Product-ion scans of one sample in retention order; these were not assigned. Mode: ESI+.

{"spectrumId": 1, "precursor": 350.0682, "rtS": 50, "mass_to_charge": [120.007, 134.005, 136.061, 143.008, 148.020, 153.012, 157.026, 158.996, 166.003, 168.000, 173.010, 182.016, 189.004, 191.020, 203.020, 205.015, 219.032, 240.038], "int": [238, 277, 305, 484, 193, 336, 1000, 207, 320, 219, 197, 261, 268, 291, 788, 224, 204, 421]}

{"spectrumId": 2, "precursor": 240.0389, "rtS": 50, "mass_to_charge": [68.999, 87.009, 107.019, 111.007, 115.006, 115.040, 120.007, 129.018, 133.049, 134.005, 139.003, 140.006, 157.014, 157.049, 158.051, 158.995, 177.006, 205.002], "int": [92, 69, 61, 509, 83, 299, 207, 630, 411, 89, 1000, 81, 222, 898, 100, 62, 80, 57]}

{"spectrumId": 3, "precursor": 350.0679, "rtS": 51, "mass_to_charge": [120.006, 134.005, 136.061, 139.002, 143.009, 144.008, 153.013, 156.998, 157.025, 166.001, 167.999, 177.006, 189.006, 191.021, 203.019, 233.033, 240.038, 251.044], "int": [411, 278, 484, 384, 697, 268, 471, 240, 956, 536, 302, 258, 285, 307, 1000, 227, 439, 247]}

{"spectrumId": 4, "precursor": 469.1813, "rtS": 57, "mass_to_charge": [144.081, 146.060, 147.063, 159.091, 170.060, 188.070, 189.073, 205.097, 206.100, 287.074], "int": [48, 150, 22, 56, 20, 1000, 120, 258, 41, 113]}

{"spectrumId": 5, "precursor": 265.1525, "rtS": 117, "mass_to_charge": [89.039, 117.033, 145.028, 146.031, 149.059, 150.061, 177.054, 178.058], "int": [36, 196, 847, 67, 201, 21, 1000, 76]}

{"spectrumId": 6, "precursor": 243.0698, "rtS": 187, "mass_to_charge": [98.976, 103.056, 105.070, 110.975, 116.987, 128.987, 142.998, 146.995, 158.995, 170.998, 177.006, 179.037, 189.006, 201.007, 213.005, 219.017, 237.028, 238.032], "int": [250, 96, 765, 118, 124, 148, 81, 84, 103, 68, 91, 83, 103, 249, 72, 615, 1000, 81]}

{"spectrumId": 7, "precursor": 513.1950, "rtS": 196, "mass_to_charge": [353.134, 513.196], "int": [52, 1000]}

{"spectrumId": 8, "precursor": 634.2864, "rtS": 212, "mass_to_charge": [114.103, 201.056, 256.059, 297.116, 298.109, 323.091, 324.093, 422.161, 423.164, 439.186, 458.162, 464.183, 473.103, 481.213, 482.213, 486.156, 616.270, 634.287], "int": [104, 110, 75, 53, 109, 469, 86, 132, 51, 50, 67, 121, 71, 151, 49, 62, 91, 1000]}

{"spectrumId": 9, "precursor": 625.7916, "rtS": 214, "mass_to_charge": [393.971, 475.993, 477.992, 478.993, 535.759, 536.263, 536.764, 540.006, 541.009, 558.018, 592.384, 593.389, 616.786, 617.290, 617.793, 622.030, 623.032, 624.032], "int": [39, 39, 39, 41, 213, 90, 45, 132, 76, 50, 98, 50, 393, 269, 101, 627, 1000, 191]}

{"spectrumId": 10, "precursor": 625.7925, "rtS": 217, "mass_to_charge": [145.050, 457.206, 457.707, 477.988, 535.761, 536.263, 536.765, 540.005, 541.007, 544.762, 592.386, 610.397, 616.786, 617.288, 622.029, 623.033, 624.033, 625.794], "int": [90, 206, 87, 54, 487, 257, 84, 103, 78, 57, 111, 96, 94, 81, 596, 1000, 176, 125]}

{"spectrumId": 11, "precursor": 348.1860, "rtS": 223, "mass_to_charge": [112.111, 123.044, 124.048, 129.139, 137.064, 165.052, 222.112, 223.115, 293.185, 294.187, 303.050, 304.051], "int": [52, 1000, 71, 69, 34, 81, 726, 106, 252, 36, 115, 28]}

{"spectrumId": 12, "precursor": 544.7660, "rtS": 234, "mass_to_charge": [85.031, 115.038, 127.036, 145.050, 163.061, 255.210, 267.156, 430.330, 431.335, 448.339, 449.346, 457.207, 457.707, 535.760, 536.261, 536.767, 537.267, 544.759], "int": [94, 75, 119, 171, 98, 146, 278, 168, 71, 132, 105, 420, 231, 1000, 444, 175, 114, 107]}

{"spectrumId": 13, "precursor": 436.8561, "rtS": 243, "mass_to_charge": [147.044, 153.018, 161.133, 191.038, 207.030, 219.018, 237.028, 248.055, 255.209, 273.074, 274.079, 279.037, 363.058, 381.071, 412.321, 416.343, 423.080, 430.331], "int": [235, 371, 109, 154, 137, 215, 234, 113, 149, 1000, 174, 150, 277, 163, 149, 208, 132, 204]}

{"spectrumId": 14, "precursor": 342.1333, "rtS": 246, "mass_to_charge": [147.042, 163.040, 165.018, 177.054, 179.034, 187.039, 193.049, 204.064, 205.049, 206.052, 222.076, 223.058, 325.104, 342.136], "int": [79, 25, 32, 55, 34, 29, 36, 58, 1000, 85, 104, 66, 100, 63]}

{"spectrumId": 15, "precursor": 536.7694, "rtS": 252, "mass_to_charge": [85.030, 127.038, 140.105, 145.051, 161.136, 243.106, 255.209, 273.223, 414.336, 415.342, 435.283, 457.202, 457.710, 458.211, 527.763, 528.267, 528.774, 536.767], "int": [109, 139, 104, 144, 118, 152, 233, 158, 242, 106, 121, 1000, 419, 94, 651, 332, 150, 123]}

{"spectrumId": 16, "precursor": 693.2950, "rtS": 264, "mass_to_charge": [145.049, 374.180, 383.192, 395.295, 397.310, 398.195, 404.195, 405.204, 441.095, 464.214, 464.714, 555.128, 573.132, 626.274, 626.769, 627.276, 691.279, 693.295], "int": [494, 212, 206, 178, 185, 205, 280, 174, 266, 464, 180, 237, 371, 468, 313, 295, 216, 1000]}

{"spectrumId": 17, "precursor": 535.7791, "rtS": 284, "mass_to_charge": [115.037, 145.050, 161.132, 163.041, 255.210, 412.331, 430.368, 431.369, 457.208, 457.706, 526.776, 527.277, 535.779], "int": [33, 86, 39, 65, 48, 30, 174, 69, 83, 51, 88, 48, 1000]}

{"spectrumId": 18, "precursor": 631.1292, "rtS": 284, "mass_to_charge": [147.043, 163.036, 165.018, 193.012, 285.072, 286.077, 291.012, 337.055, 493.063, 494.065, 511.073, 512.074, 513.074, 613.117, 631.128], "int": [173, 48, 62, 40, 94, 54, 51, 35, 321, 104, 1000, 285, 108, 66, 214]}

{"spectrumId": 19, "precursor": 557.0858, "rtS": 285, "mass_to_charge": [147.041, 177.054, 273.074, 287.996, 288.994, 303.121, 306.003, 315.991, 345.016, 380.059, 391.025, 392.019, 408.054, 409.045, 436.046, 437.046, 511.077, 512.081], "int": [83, 85, 48, 1000, 151, 50, 69, 183, 72, 90, 314, 70, 410, 140, 188, 55, 187, 92]}

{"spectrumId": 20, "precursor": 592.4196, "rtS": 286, "mass_to_charge": [147.115, 153.020, 163.039, 255.212, 273.077, 273.220, 274.223, 574.387, 575.415, 592.421], "int": [80, 60, 198, 71, 83, 177, 87, 68, 55, 1000]}

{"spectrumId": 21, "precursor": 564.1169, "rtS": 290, "mass_to_charge": [147.043, 153.020, 273.075, 274.080, 275.079, 285.069, 295.057, 296.072, 303.057, 311.019, 329.033, 347.045, 348.046, 365.054, 366.056, 519.261, 541.086, 559.098], "int": [110, 183, 1000, 186, 37, 25, 117, 32, 28, 53, 111, 329, 41, 317, 70, 22, 25, 36]}

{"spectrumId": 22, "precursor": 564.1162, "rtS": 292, "mass_to_charge": [147.043, 153.018, 273.075, 274.078, 295.056, 311.018, 323.042, 329.033, 330.051, 347.045, 348.020, 348.049, 349.046, 365.055, 366.064, 367.062, 475.075, 559.094], "int": [202, 285, 1000, 178, 150, 31, 91, 166, 28, 476, 27, 87, 31, 436, 63, 30, 42, 60]}

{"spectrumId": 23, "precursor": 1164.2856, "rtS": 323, "mass_to_charge": [86.098, 87.099, 116.069, 136.075, 143.117, 171.112, 187.145, 199.181, 200.181, 227.135, 227.175, 229.154, 272.160, 284.197, 367.243, 369.299, 1135.512, 1164.288], "int": [767, 60, 360, 85, 101, 107, 104, 1000, 82, 51, 435, 226, 53, 246, 55, 44, 47, 180]}

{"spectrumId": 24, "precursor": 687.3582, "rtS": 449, "mass_to_charge": [181.085, 269.096, 270.101, 287.035, 287.110, 288.113, 321.167, 322.175, 339.172, 423.236, 424.238, 441.246, 442.249, 507.246, 585.275, 687.356], "int": [26, 29, 15, 15, 534, 93, 98, 23, 17, 95, 14, 155, 32, 52, 21, 1000]}

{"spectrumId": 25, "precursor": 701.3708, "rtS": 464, "mass_to_charge": [287.111, 335.181, 437.250, 455.263, 575.505, 576.509, 577.516, 701.372], "int": [614, 82, 139, 134, 240, 87, 99, 1000]}

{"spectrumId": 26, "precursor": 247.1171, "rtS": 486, "mass_to_charge": [85.028, 85.066, 97.029, 98.030, 109.028, 127.039, 145.052, 181.087], "int": [30, 450, 1000, 72, 83, 231, 60, 26]}

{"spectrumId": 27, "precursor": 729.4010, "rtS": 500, "mass_to_charge": [183.042, 269.099, 283.123, 287.111, 288.111, 301.127, 302.128, 349.200, 451.271, 452.271, 465.290, 469.284, 483.293, 601.522, 602.522, 603.539, 604.533, 729.404], "int": [25, 20, 21, 168, 34, 353, 31, 90, 51, 20, 32, 54, 42, 96, 44, 22, 26, 1000]}

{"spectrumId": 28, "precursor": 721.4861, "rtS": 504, "mass_to_charge": [135.116, 148.995, 175.146, 184.071, 261.223, 317.243, 335.263, 575.510, 595.475, 596.477, 597.485, 719.481], "int": [112, 255, 94, 190, 130, 108, 105, 140, 1000, 576, 184, 105]}

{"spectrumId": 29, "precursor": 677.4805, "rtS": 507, "mass_to_charge": [184.072, 350.255, 353.271, 675.417, 677.482], "int": [26, 57, 42, 40, 1000]}

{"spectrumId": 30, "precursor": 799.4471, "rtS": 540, "mass_to_charge": [184.074, 349.200, 353.155, 371.167, 372.171, 373.171, 451.264, 469.277, 799.445], "int": [23, 45, 43, 711, 112, 23, 46, 30, 1000]}

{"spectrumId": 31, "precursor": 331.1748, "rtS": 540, "mass_to_charge": [81.034, 85.066, 97.029, 98.032, 99.043, 103.078, 109.028, 127.039, 128.041, 181.083, 211.096], "int": [58, 308, 1000, 47, 38, 34, 277, 676, 42, 31, 31]}

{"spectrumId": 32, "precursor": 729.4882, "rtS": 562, "mass_to_charge": [81.072, 85.103, 123.115, 133.088, 148.996, 155.180, 183.042, 184.073, 263.235, 333.186, 337.272, 339.287, 600.505, 601.517, 602.521, 603.534, 604.543, 729.487], "int": [37, 30, 39, 30, 46, 36, 43, 203, 31, 31, 37, 34, 107, 374, 173, 255, 107, 1000]}

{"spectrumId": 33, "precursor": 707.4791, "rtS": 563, "mass_to_charge": [133.087, 177.113, 184.070, 287.254, 333.189, 419.223, 578.525, 579.533, 585.410, 707.475], "int": [57, 30, 74, 26, 27, 35, 32, 25, 32, 1000]}

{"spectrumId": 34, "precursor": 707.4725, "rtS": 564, "mass_to_charge": [177.113, 184.071, 375.192, 707.476], "int": [52, 71, 29, 1000]}

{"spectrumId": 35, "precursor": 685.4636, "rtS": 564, "mass_to_charge": [89.062, 133.084, 135.101, 144.078, 262.255, 265.189, 289.159, 653.373, 685.459], "int": [31, 25, 23, 30, 22, 29, 47, 31, 1000]}

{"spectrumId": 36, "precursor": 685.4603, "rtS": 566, "mass_to_charge": [133.082, 155.180, 177.106, 262.250, 289.163, 298.277, 333.189, 375.194, 377.222, 527.376, 653.377, 664.629, 683.437, 685.460], "int": [20, 21, 18, 30, 27, 28, 27, 18, 20, 46, 47, 31, 26, 1000]}

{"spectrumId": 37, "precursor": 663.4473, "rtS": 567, "mass_to_charge": [117.093, 133.085, 177.110, 289.161, 541.388, 661.470, 663.448], "int": [22, 33, 23, 28, 29, 23, 1000]}

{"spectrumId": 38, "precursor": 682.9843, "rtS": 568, "mass_to_charge": [133.090, 149.000, 280.267, 298.266, 333.187, 505.388, 527.371, 553.390, 554.397, 555.395, 556.421, 653.380, 654.390, 664.627, 665.640, 679.398, 680.400, 680.466], "int": [449, 865, 411, 440, 469, 821, 1000, 831, 420, 570, 372, 985, 386, 705, 367, 507, 821, 386]}

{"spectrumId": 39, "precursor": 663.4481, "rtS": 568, "mass_to_charge": [89.061, 97.103, 166.090, 177.114, 225.126, 333.201, 377.221, 535.396, 541.394, 661.451, 663.448], "int": [28, 27, 30, 40, 24, 27, 24, 25, 37, 34, 1000]}

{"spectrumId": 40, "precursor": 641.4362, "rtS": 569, "mass_to_charge": [133.085, 177.111, 265.184, 331.169, 333.179, 519.404, 597.419, 641.434], "int": [27, 26, 38, 23, 22, 62, 52, 1000]}

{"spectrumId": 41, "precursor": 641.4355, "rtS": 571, "mass_to_charge": [133.084, 166.087, 289.165, 331.180, 519.403, 597.412, 598.413, 638.445, 641.434], "int": [33, 22, 38, 25, 35, 53, 30, 28, 1000]}

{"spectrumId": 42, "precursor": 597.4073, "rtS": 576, "mass_to_charge": [109.104, 121.100, 133.099, 135.118, 149.131, 173.144, 261.218, 298.310, 299.314, 595.469, 597.406], "int": [47, 104, 70, 105, 50, 48, 124, 744, 182, 409, 1000]}

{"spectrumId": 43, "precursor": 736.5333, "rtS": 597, "mass_to_charge": [108.085, 117.090, 175.135, 184.074, 262.239, 277.180, 482.307, 613.516, 614.527, 733.525, 734.025, 734.574, 736.534], "int": [8, 11, 12, 77, 5, 10, 9, 12, 5, 6, 6, 9, 1000]}

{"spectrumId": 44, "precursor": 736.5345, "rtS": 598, "mass_to_charge": [108.086, 115.075, 117.090, 148.995, 175.134, 184.072, 261.218, 556.468, 563.497, 598.492, 613.516, 736.534], "int": [10, 6, 6, 6, 9, 56, 6, 5, 6, 6, 17, 1000]}

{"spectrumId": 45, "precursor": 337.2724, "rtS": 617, "mass_to_charge": [81.072, 83.087, 95.088, 109.100, 121.102, 133.100, 337.272], "int": [860, 727, 825, 790, 1000, 560, 623]}

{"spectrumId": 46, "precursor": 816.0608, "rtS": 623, "mass_to_charge": [184.073, 239.239, 313.275, 353.268, 389.251, 447.296, 505.334, 579.278, 591.495, 592.496, 593.496, 597.496, 598.484, 621.413, 629.544, 813.495, 814.540, 816.060], "int": [95, 38, 26, 56, 23, 33, 29, 43, 273, 58, 23, 51, 32, 24, 37, 63, 194, 1000]}

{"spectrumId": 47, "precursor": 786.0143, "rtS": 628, "mass_to_charge": [107.086, 123.117, 183.040, 184.072, 185.078, 195.002, 261.222, 263.236, 417.244, 475.288, 597.487, 598.490, 599.495, 601.516, 602.519, 762.508, 763.011, 786.015], "int": [37, 37, 90, 898, 56, 83, 57, 63, 34, 45, 1000, 571, 208, 144, 43, 54, 42, 943]}

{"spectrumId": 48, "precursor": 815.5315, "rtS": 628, "mass_to_charge": [184.073, 313.269, 337.276, 369.241, 377.267, 579.277, 591.487, 592.498, 597.485, 599.488, 601.514, 629.553, 687.623, 813.510, 815.530], "int": [72, 31, 34, 33, 70, 27, 160, 71, 86, 25, 27, 46, 36, 25, 1000]}

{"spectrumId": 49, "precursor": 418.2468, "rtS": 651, "mass_to_charge": [122.071, 123.079, 150.068, 151.075, 152.080, 177.091, 191.106, 192.111, 205.122, 416.365], "int": [21, 38, 227, 1000, 181, 66, 162, 24, 23, 303]}

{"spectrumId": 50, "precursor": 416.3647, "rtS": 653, "mass_to_charge": [122.072, 123.081, 150.067, 151.075, 152.079, 177.092, 191.107, 205.123, 416.365], "int": [27, 36, 155, 1000, 148, 78, 167, 33, 230]}

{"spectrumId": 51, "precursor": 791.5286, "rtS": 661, "mass_to_charge": [183.040, 184.072, 198.973, 511.293, 535.286, 536.291, 573.493, 575.509, 601.519, 602.526, 603.533, 604.533, 615.500, 788.622, 789.463, 789.562, 789.618, 791.526], "int": [57, 312, 123, 91, 136, 66, 120, 56, 90, 101, 152, 80, 76, 74, 168, 67, 72, 1000]}

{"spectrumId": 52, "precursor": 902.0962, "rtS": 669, "mass_to_charge": [87.044, 101.096, 157.125, 341.189, 417.241, 475.292, 533.331, 591.368, 649.417, 650.405, 707.452, 765.490, 766.505, 823.548, 881.572, 882.592, 900.124, 902.098], "int": [29, 16, 25, 15, 20, 39, 39, 48, 54, 17, 30, 34, 24, 25, 16, 19, 19, 1000]}

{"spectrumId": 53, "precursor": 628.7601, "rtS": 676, "mass_to_charge": [563.378, 621.411, 625.390, 628.759], "int": [37, 32, 35, 1000]}

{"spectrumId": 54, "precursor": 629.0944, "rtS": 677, "mass_to_charge": [627.561, 629.091], "int": [39, 1000]}

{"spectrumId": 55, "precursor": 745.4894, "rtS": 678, "mass_to_charge": [121.102, 135.117, 148.997, 195.005, 313.274, 467.256, 571.474, 573.487, 574.488, 597.484, 601.515, 602.522, 617.546, 619.466, 620.476, 621.487, 623.498, 745.479], "int": [93, 84, 919, 96, 103, 88, 85, 1000, 332, 179, 299, 115, 125, 444, 232, 101, 425, 577]}

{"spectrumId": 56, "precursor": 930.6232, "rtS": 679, "mass_to_charge": [157.121, 175.133, 195.005, 200.121, 203.129, 417.248, 475.289, 533.329, 591.372, 621.422, 649.420, 707.459, 765.497, 823.546, 824.527, 928.152, 928.638, 930.618], "int": [26, 19, 17, 44, 26, 38, 19, 52, 49, 17, 19, 33, 35, 35, 19, 19, 23, 1000]}

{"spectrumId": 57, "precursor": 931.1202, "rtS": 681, "mass_to_charge": [87.044, 117.092, 200.125, 359.203, 475.290, 533.329, 591.371, 649.417, 679.470, 707.460, 765.494, 767.486, 823.544, 881.571, 928.141, 928.649, 929.145, 931.121], "int": [24, 20, 42, 23, 24, 49, 47, 24, 21, 46, 20, 35, 34, 20, 20, 32, 27, 1000]}

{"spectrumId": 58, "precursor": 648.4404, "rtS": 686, "mass_to_charge": [351.220, 389.251, 409.772, 438.287, 447.293, 467.305, 467.817, 496.330, 525.351, 545.370, 621.421, 648.441], "int": [25, 31, 38, 29, 24, 24, 30, 27, 46, 28, 30, 1000]}

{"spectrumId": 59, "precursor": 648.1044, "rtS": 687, "mass_to_charge": [351.227, 380.241, 390.252, 409.260, 438.287, 467.313, 525.355, 563.382, 621.415, 648.104], "int": [23, 21, 22, 31, 25, 26, 24, 25, 37, 1000]}

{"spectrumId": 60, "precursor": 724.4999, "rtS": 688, "mass_to_charge": [135.115, 148.997, 167.008, 341.303, 575.500, 577.517, 578.529, 595.469, 596.476, 597.486, 598.490, 599.500, 600.504, 601.518, 602.519, 721.471, 722.480, 724.500], "int": [105, 1000, 100, 85, 217, 137, 81, 323, 77, 846, 204, 409, 198, 418, 152, 247, 161, 260]}

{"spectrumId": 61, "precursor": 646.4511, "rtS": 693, "mass_to_charge": [389.251, 429.279, 632.434, 643.618], "int": [904, 1000, 904, 872]}

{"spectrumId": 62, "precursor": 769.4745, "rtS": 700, "mass_to_charge": [170.983, 195.002, 325.211, 467.251, 468.258, 489.237, 490.240, 573.490, 574.494, 595.469, 597.490, 599.454, 599.504, 600.503, 766.499, 766.544, 767.482, 769.476], "int": [27, 547, 145, 78, 21, 97, 40, 102, 55, 32, 17, 21, 99, 38, 23, 25, 148, 1000]}

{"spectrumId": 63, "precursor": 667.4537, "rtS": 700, "mass_to_charge": [438.278, 447.292, 651.420, 651.767, 667.452], "int": [29, 25, 29, 49, 1000]}

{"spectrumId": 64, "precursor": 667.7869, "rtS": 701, "mass_to_charge": [389.257, 483.058, 496.329, 505.343, 621.416, 651.769, 652.102, 652.441, 665.532, 667.784], "int": [35, 35, 28, 25, 30, 35, 26, 29, 35, 1000]}

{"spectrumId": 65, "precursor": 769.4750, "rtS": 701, "mass_to_charge": [170.981, 195.003, 196.006, 325.211, 326.218, 467.251, 468.254, 489.236, 490.237, 573.487, 574.490, 595.468, 596.462, 599.505, 600.504, 601.522, 767.476, 769.476], "int": [27, 461, 27, 81, 26, 53, 33, 105, 19, 85, 35, 38, 19, 81, 36, 22, 147, 1000]}

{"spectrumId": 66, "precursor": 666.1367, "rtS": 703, "mass_to_charge": [175.135, 298.270, 380.248, 389.248, 438.277, 447.287, 591.367, 651.425, 651.775, 663.458, 663.514, 664.557], "int": [597, 430, 414, 650, 441, 436, 462, 677, 1000, 564, 430, 452]}

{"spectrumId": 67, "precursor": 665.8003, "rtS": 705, "mass_to_charge": [117.090, 313.197, 389.246, 409.269, 417.246, 438.289, 447.292, 467.311, 496.323, 503.326, 533.332, 563.378, 621.418, 651.433, 651.767, 663.456, 663.517], "int": [409, 419, 389, 581, 394, 596, 562, 729, 389, 419, 394, 719, 635, 1000, 601, 581, 384]}

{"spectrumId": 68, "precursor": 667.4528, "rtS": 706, "mass_to_charge": [117.092, 175.132, 233.177, 313.201, 331.205, 351.216, 389.249, 409.264, 438.789, 447.289, 496.329, 496.830, 525.343, 621.416, 640.573, 652.112, 667.451], "int": [13, 32, 13, 17, 15, 14, 13, 22, 25, 22, 30, 13, 14, 28, 14, 18, 1000]}

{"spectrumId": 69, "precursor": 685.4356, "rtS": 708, "mass_to_charge": [683.403, 685.436], "int": [8, 1000]}

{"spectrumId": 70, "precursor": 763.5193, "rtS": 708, "mass_to_charge": [101.071, 102.074, 148.997, 184.073, 185.075, 195.003, 489.231, 489.270, 573.484, 574.495, 595.467, 596.476, 639.534, 663.460, 761.506], "int": [1000, 42, 29, 74, 22, 156, 26, 21, 54, 22, 23, 22, 31, 23, 31]}

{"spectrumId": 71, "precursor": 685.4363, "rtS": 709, "mass_to_charge": [685.436], "int": [1000]}

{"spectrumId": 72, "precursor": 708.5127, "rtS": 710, "mass_to_charge": [439.205, 440.205, 495.265, 496.272, 497.273, 551.328, 552.330, 553.338, 607.392, 608.397, 609.402, 663.453, 664.459, 665.460, 687.473, 708.505], "int": [89, 45, 592, 187, 30, 946, 311, 50, 1000, 341, 83, 931, 488, 108, 27, 28]}

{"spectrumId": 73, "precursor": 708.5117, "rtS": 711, "mass_to_charge": [439.205, 440.207, 495.265, 496.267, 497.268, 551.329, 552.332, 553.330, 607.391, 608.396, 609.403, 610.394, 663.349, 663.453, 664.456, 665.464, 687.473, 706.512], "int": [106, 31, 625, 193, 63, 904, 374, 81, 1000, 459, 106, 21, 24, 876, 437, 89, 29, 23]}

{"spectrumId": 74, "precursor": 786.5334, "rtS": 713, "mass_to_charge": [123.093, 124.088, 125.082, 184.075, 337.165, 338.165, 339.165, 340.165, 341.161, 551.331, 599.502, 600.505, 601.512, 661.426, 663.448, 783.525, 784.489, 786.532], "int": [79, 1000, 524, 116, 57, 58, 170, 54, 62, 55, 254, 146, 62, 65, 104, 78, 69, 108]}

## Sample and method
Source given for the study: food metagenome
Instrument: maXis
Sample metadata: material: Tomatoes_raw; setting: solid material, frozen; method: C18 reverse phase UHPLC, ESI positive, Bruker maXis impact HD; food category: food_source_plant; extract: ethanol-water (19:1)
Data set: GFOP - Food - Beverage - Data set 1
Accession: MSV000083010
